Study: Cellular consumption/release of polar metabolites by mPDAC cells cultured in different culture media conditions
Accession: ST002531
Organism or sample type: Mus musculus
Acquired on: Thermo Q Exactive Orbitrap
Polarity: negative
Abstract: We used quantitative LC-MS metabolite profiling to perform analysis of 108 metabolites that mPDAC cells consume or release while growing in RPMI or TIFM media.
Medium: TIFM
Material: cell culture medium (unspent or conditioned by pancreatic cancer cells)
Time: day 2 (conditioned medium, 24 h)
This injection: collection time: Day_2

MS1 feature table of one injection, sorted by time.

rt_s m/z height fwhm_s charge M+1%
111 915.609 1.1e5 7 1 74
112 395.248 2.4e5 13 - -
112 857.687 1.8e5 12 - -
112 755.663 1.7e5 24 - -
112 826.663 1.6e5 13 - -
112 855.672 1.2e5 6 - -
112 238.130 1.2e5 11 - -
112 341.181 9.9e4 5 - -
112 316.183 9.8e4 12 - -
112 611.495 7.9e4 8 - -
113 367.235 2.5e5 7 - -
113 337.208 2.4e5 15 - -
113 273.631 1.4e5 13 - -
113 206.147 1.2e5 5 - -
113 98.822 1.0e5 15 - -
113 809.693 9.5e4 9 - -
113 88.768 8.5e4 5 - -
113 146.693 8.4e4 21 - -
113 192.244 7.6e4 6 - -
115 741.613 2.1e5 14 - -
115 715.617 1.9e5 13 - -
115 441.256 1.6e5 17 - -
115 92.471 1.5e5 7 - -
115 76.971 1.4e5 5 - -
115 797.736 1.4e5 15 - -
115 313.177 1.3e5 14 - -
115 165.042 1.2e5 12 - -
115 105.986 1.1e5 15 - -
115 384.524 1.1e5 7 - -
115 245.160 1.1e5 6 - -
115 74.844 8.6e4 20 - -
116 255.270 2.2e5 12 - -
116 881.678 2.1e5 20 - -
116 396.281 2.0e5 21 - -
116 197.029 1.7e5 10 - -
116 85.206 1.3e5 16 - -
116 206.237 1.3e5 12 - -
116 115.984 1.2e5 17 - -
116 463.637 1.2e5 19 - -
116 667.134 1.2e5 15 - -
116 104.413 1.1e5 19 - -
116 85.184 1.1e5 19 - -
116 301.903 1.0e5 19 - -
116 86.022 1.0e5 16 - -
116 184.704 1.0e5 16 - -
116 130.846 1.0e5 17 - -
116 123.869 9.9e4 19 - -
116 336.330 9.7e4 17 - -
116 99.418 9.6e4 17 - -
116 93.007 8.8e4 16 - -
116 115.946 8.5e4 15 - -
116 109.794 8.3e4 21 - -
116 873.709 8.2e4 9 - -
116 258.244 7.3e4 8 - -
116 109.239 7.2e4 8 - -
116 74.531 6.9e4 21 - -
116 74.241 6.6e4 9 - -
117 334.940 2.2e5 8 - -
117 321.177 2.1e5 7 - -
117 865.164 2.1e5 10 - -
117 660.556 2.0e5 14 - -
117 887.724 2.0e5 17 - -
117 523.382 2.0e5 15 - -
117 159.414 1.9e5 19 - -
117 210.349 1.5e5 15 - -
117 168.752 1.3e5 15 - -
117 282.254 1.3e5 20 - -
117 119.313 1.2e5 14 - -
117 197.527 1.2e5 17 - -
117 436.950 1.2e5 15 - -
117 411.497 1.1e5 6 - -
117 201.636 1.1e5 10 - -
117 88.799 1.0e5 16 - -
117 137.974 1.0e5 7 - -
117 127.988 8.9e4 8 - -
117 74.202 7.2e4 15 - -
118 392.269 2.4e5 20 - -
118 337.172 2.3e5 9 - -
118 279.166 2.3e5 13 - -
118 613.547 2.0e5 10 - -
118 457.230 1.9e5 17 - -
118 359.157 1.9e5 16 - -
118 433.159 1.7e5 15 - -
118 752.645 1.7e5 17 - -
118 283.113 1.6e5 15 - -
118 294.401 1.5e5 14 - -
118 421.303 1.5e5 10 - -
118 216.295 1.4e5 14 - -
118 117.436 1.3e5 10 - -
118 323.172 1.3e5 17 - -
118 205.875 1.3e5 10 - -
118 360.117 1.3e5 15 - -
118 254.238 1.3e5 15 - -
118 237.872 1.3e5 17 - -
118 340.594 1.2e5 12 - -
118 381.235 1.2e5 19 - -
118 463.882 1.2e5 7 3 94
118 903.490 1.2e5 13 - -
118 107.594 1.2e5 17 - -
118 158.589 1.2e5 17 - -
118 173.091 1.2e5 16 - -
118 97.521 1.1e5 17 - -
118 149.317 1.1e5 15 - -
118 211.733 1.1e5 13 - -
118 245.158 1.1e5 9 - -
118 115.973 1.1e5 9 - -
118 94.773 1.1e5 20 - -
118 74.212 1.1e5 13 - -
118 89.206 9.7e4 19 - -
118 193.543 9.4e4 7 - -
118 81.553 8.9e4 21 - -
118 179.924 8.4e4 8 - -
118 96.133 8.3e4 15 - -
118 71.762 7.9e4 10 - -
118 74.233 7.3e4 20 - -
118 80.141 6.9e4 23 - -
119 413.200 2.4e5 14 - -
119 271.289 2.3e5 12 - -
119 688.589 2.0e5 15 - -
119 722.606 2.0e5 14 - -
119 159.531 1.8e5 12 - -
119 359.310 1.7e5 15 - -
119 350.364 1.6e5 12 - -
119 250.851 1.4e5 16 - -
119 742.617 1.3e5 15 - -
119 92.471 1.3e5 12 - -
119 385.182 1.2e5 10 - -
119 232.615 1.2e5 16 - -
119 98.814 1.2e5 12 - -
119 119.947 1.1e5 8 - -
119 287.176 1.1e5 13 - -
119 98.825 1.1e5 15 - -
119 586.769 1.1e5 15 - -
119 192.245 1.1e5 19 - -
119 221.008 1.0e5 20 - -
119 136.086 1.0e5 20 - -
119 125.903 9.9e4 15 - -
119 152.924 9.9e4 9 - -
119 176.458 9.6e4 12 - -
119 85.197 9.2e4 17 - -
119 81.197 9.1e4 12 - -
119 75.796 9.0e4 14 - -
119 98.794 8.5e4 14 - -
119 155.717 8.4e4 16 - -
119 86.409 8.1e4 15 - -
119 138.038 7.9e4 14 - -
119 72.690 6.7e4 19 - -
120 684.554 2.5e5 13 - -
120 239.142 1.9e5 22 - -
120 401.312 1.9e5 9 - -
120 712.586 1.9e5 15 - -
120 662.406 1.9e5 13 - -
120 188.417 1.9e5 12 - -
120 70.818 1.8e5 20 - -
120 586.757 1.6e5 12 - -
120 469.737 1.5e5 16 - -
120 271.325 1.4e5 10 - -
120 506.352 1.3e5 19 - -
120 294.276 1.2e5 10 - -
120 115.603 9.9e4 16 - -
120 133.802 9.6e4 19 - -
120 115.003 9.3e4 10 - -
120 121.884 9.2e4 16 - -
120 283.310 8.9e4 15 - -
120 165.602 8.9e4 13 - -
120 79.106 8.5e4 14 - -
122 669.483 2.5e5 13 - -
122 423.943 2.3e5 8 - -
122 159.474 2.2e5 15 - -
122 279.235 1.6e5 10 - -
122 349.279 1.6e5 5 - -
122 253.220 1.5e5 15 - -
122 384.521 1.4e5 13 - -
122 301.241 1.2e5 22 - -
122 291.166 1.2e5 10 - -
122 256.744 1.1e5 16 - -
122 269.273 1.0e5 15 - -
122 78.090 7.9e4 8 - -
122 82.637 6.4e4 8 - -
123 307.161 1.9e5 14 - -
123 449.153 1.4e5 13 - -
123 128.692 1.0e5 20 - -
123 91.041 8.8e4 13 - -
124 259.101 1.5e5 7 - -
124 299.262 1.2e5 12 - -
124 77.015 1.1e5 13 - -
124 133.056 7.4e4 12 - -
124 109.240 5.7e4 6 - -
125 482.298 1.1e5 12 - -
125 906.709 8.4e4 13 - -
125 162.539 6.8e4 10 - -
126 199.172 2.5e5 12 - -
126 229.056 1.9e5 8 - -
126 269.214 1.1e5 9 - -
126 374.284 8.2e4 12 - -
126 377.204 7.6e4 8 - -
126 270.209 6.9e4 6 - -
126 479.289 6.2e4 19 - -
127 499.359 1.7e5 16 - -
127 159.476 1.6e5 8 - -
